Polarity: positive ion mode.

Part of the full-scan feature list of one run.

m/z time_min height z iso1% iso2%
159.964 5.88 1.3e1 - - -
139.039 5.89 7.2e1 - - -
171.147 5.89 1.3e1 - - -
121.032 5.89 3.4e1 - - -
112.019 5.89 2.9e1 - - -
1209.004 5.90 1.5e1 - - -
130.011 5.92 1.4e1 - - -
1279.081 5.93 4.7e1 - - -
137.058 5.93 1.8e1 - - -
1048.724 5.93 1.2e1 - - -
689.160 5.94 4.8e1 1 46 -
340.114 5.94 3.8e1 - - -
659.151 5.95 2.2e1 - - -
114.975 5.96 1.4e1 - - -
745.137 5.97 3.1e1 - - -
1280.705 5.97 1.4e1 - - -
211.125 6.00 5.9e1 - - -
110.022 6.00 2.0e1 - - -
112.017 6.02 2.0e1 - - -
771.163 6.02 1.2e1 - - -
719.151 6.03 2.4e1 - - -
631.117 6.04 5.1e1 - - -
469.085 6.05 6.7e1 - - -
777.161 6.06 2.3e1 - - -
599.076 6.06 2.2e1 - - -
527.115 6.09 4.5e1 - - -
331.066 6.10 6.2e1 - - -
515.094 6.10 1.8e1 - - -
761.133 6.11 5.0e1 - - -
112.020 6.11 1.9e1 - - -
130.969 6.12 5.8e1 - - -
711.131 6.12 4.8e1 - - -
829.207 6.13 3.1e1 - - -
115.970 6.13 1.7e1 - - -
141.958 6.16 3.2e1 - - -
325.097 6.16 1.8e1 - - -
128.954 6.17 5.1e1 - - -
102.018 6.17 1.7e1 - - -
112.017 6.18 3.3e1 - - -
1704.786 6.18 1.3e1 - - -
111.989 6.21 2.7e1 - - -
100.513 6.21 1.4e1 - - -
661.214 6.22 2.3e1 - - -
110.019 6.22 1.7e1 - - -
1310.115 6.22 1.3e1 - - -
100.509 6.22 1.2e1 - - -
157.999 6.22 3.7e1 - - -
186.955 6.26 3.7e1 - - -
171.993 6.26 1.6e1 - - -
130.967 6.27 5.9e1 - - -
111.987 6.27 2.2e1 - - -
287.053 6.28 1.4e1 - - -
509.107 6.28 7.0e1 - - -
130.971 6.28 5.6e1 - - -
141.963 6.28 3.6e1 - - -
114.973 6.28 1.2e1 - - -
509.114 6.29 5.1e1 - - -
401.136 6.29 1.7e1 - - -
112.959 6.29 1.2e1 - - -
197.146 6.31 2.6e1 - - -
179.141 6.32 4.3e1 - - -
399.173 6.32 3.6e1 - - -
1461.863 6.32 2.6e1 - - -
102.016 6.32 1.4e1 - - -
161.134 6.33 3.0e1 - - -
301.239 6.33 2.9e1 - - -
157.999 6.33 3.1e1 - - -
669.134 6.34 6.8e1 - - -
128.953 6.35 4.5e1 - - -
670.125 6.35 3.2e1 - - -
457.077 6.35 3.0e1 - - -
442.233 6.36 3.8e1 - - -
102.018 6.36 1.8e1 - - -
447.193 6.37 2.9e1 - - -
478.116 6.37 2.6e1 - - -
141.960 6.38 3.5e1 - - -
143.960 6.38 1.2e1 - - -
143.041 6.38 1.4e1 - - -
115.967 6.40 1.5e1 - - -
113.967 6.41 6.4e1 - - -
111.989 6.42 1.9e1 - - -
169.980 6.42 1.5e1 - - -
110.024 6.43 1.7e1 - - -
405.096 6.48 5.8e1 - - -
112.022 6.48 2.9e1 - - -
111.984 6.49 1.3e1 - - -
139.987 6.49 1.4e1 - - -
158.003 6.52 3.6e1 - - -
112.018 6.53 2.7e1 - - -
186.953 6.54 4.4e1 - - -
509.104 6.55 1.8e1 - - -
171.991 6.55 1.7e1 - - -
114.973 6.57 1.4e1 - - -
186.957 6.58 4.1e1 - - -
102.020 6.58 1.9e1 - - -
111.990 6.60 2.5e1 - - -
800.218 6.62 2.0e1 - - -
112.023 6.62 1.9e1 - - -
100.514 6.63 1.6e1 - - -
182.969 6.67 1.5e1 - - -
112.020 6.71 2.5e1 - - -
102.016 6.71 1.4e1 - - -
159.114 6.72 1.5e1 - - -
130.969 6.73 5.7e1 - - -
141.960 6.74 4.2e1 - - -
158.001 6.76 3.0e1 - - -
110.023 6.77 2.0e1 - - -
111.524 6.77 1.4e1 - - -
675.153 6.81 1.3e1 - - -
186.957 6.82 3.9e1 - - -
258.879 6.83 1.2e1 - - -
110.020 6.85 2.2e1 - - -
156.967 6.86 1.3e1 - - -
186.953 6.89 4.0e1 - - -
169.979 6.89 1.2e1 - - -
128.954 6.90 6.8e1 - - -
141.963 6.90 4.4e1 - - -
111.988 6.90 2.1e1 - - -
102.020 6.93 2.0e1 - - -
139.988 6.93 1.2e1 - - -
159.967 6.94 1.8e1 - - -
112.020 6.95 2.9e1 - - -
130.014 6.95 1.8e1 - - -
100.509 6.95 1.3e1 - - -
115.966 6.95 1.2e1 - - -
111.022 6.97 6.8e1 - - -
491.098 6.98 1.3e1 - - -
156.969 6.99 1.3e1 - - -
558.124 6.99 3.1e1 - - -
809.147 6.99 1.9e1 - - -
112.964 6.99 1.7e1 - - -
154.991 6.99 1.3e1 - - -
143.963 6.99 1.2e1 - - -
631.098 7.00 4.1e1 - - -
616.233 7.00 1.4e1 - - -
241.882 7.00 1.3e1 - - -
877.175 7.02 1.4e1 - - -
186.953 7.03 4.6e1 - - -
115.968 7.03 1.7e1 - - -
156.969 7.04 1.3e1 - - -
159.963 7.04 1.3e1 - - -
130.010 7.04 2.5e1 - - -
839.173 7.05 2.8e1 - - -
111.985 7.06 2.4e1 - - -
110.023 7.06 1.8e1 - - -
509.109 7.06 1.7e1 - - -
330.058 7.07 3.3e1 - - -
479.098 7.07 1.3e1 - - -
158.004 7.08 3.9e1 - - -
330.054 7.08 3.1e1 - - -
141.959 7.09 3.5e1 - - -
143.965 7.09 1.7e1 - - -
645.242 7.10 3.7e1 1 51 -
130.011 7.10 1.5e1 - - -
909.207 7.13 2.5e1 - - -
374.271 7.14 6.9e1 - - -
307.074 7.15 5.8e1 - - -
267.051 7.15 4.9e1 - - -
1094.406 7.15 4.6e1 1 65 -
469.307 7.15 4.1e1 - - -
663.351 7.15 2.3e1 - - -
594.240 7.15 6.9e1 - - -
135.118 7.15 6.5e1 - - -
692.307 7.15 6.1e1 1 53 -
360.256 7.15 5.7e1 - - -
717.331 7.15 4.2e1 - - -
107.089 7.15 3.5e1 - - -
775.215 7.15 2.5e1 - - -
720.314 7.15 2.3e1 - - -
133.104 7.16 5.8e1 - - -
239.174 7.16 5.3e1 - - -
488.315 7.16 3.9e1 - - -
167.144 7.16 3.7e1 - - -
1039.497 7.16 3.7e1 - - -
565.283 7.16 1.8e1 - - -
163.035 7.16 1.4e1 - - -
368.173 7.17 3.0e1 - - -
707.321 7.17 2.9e1 - - -
1062.457 7.17 2.6e1 - - -
375.276 7.17 2.4e1 - - -
121.108 7.17 2.1e1 - - -
223.125 7.17 1.9e1 - - -
283.093 7.17 1.8e1 - - -
498.103 7.20 2.8e1 - - -
102.018 7.22 1.7e1 - - -
661.230 7.23 6.8e1 1 49 -
186.955 7.24 4.6e1 - - -
115.966 7.25 1.6e1 - - -
171.989 7.25 1.2e1 - - -
112.960 7.27 1.2e1 - - -
186.950 7.28 3.9e1 - - -
158.001 7.31 3.2e1 - - -
113.967 7.32 7.1e1 - - -
111.989 7.32 2.2e1 - - -
135.083 7.32 1.4e1 - - -
115.971 7.34 1.9e1 - - -
102.015 7.34 1.5e1 - - -
110.023 7.35 2.3e1 - - -
145.935 7.35 1.3e1 - - -
130.970 7.36 6.4e1 1 6 -
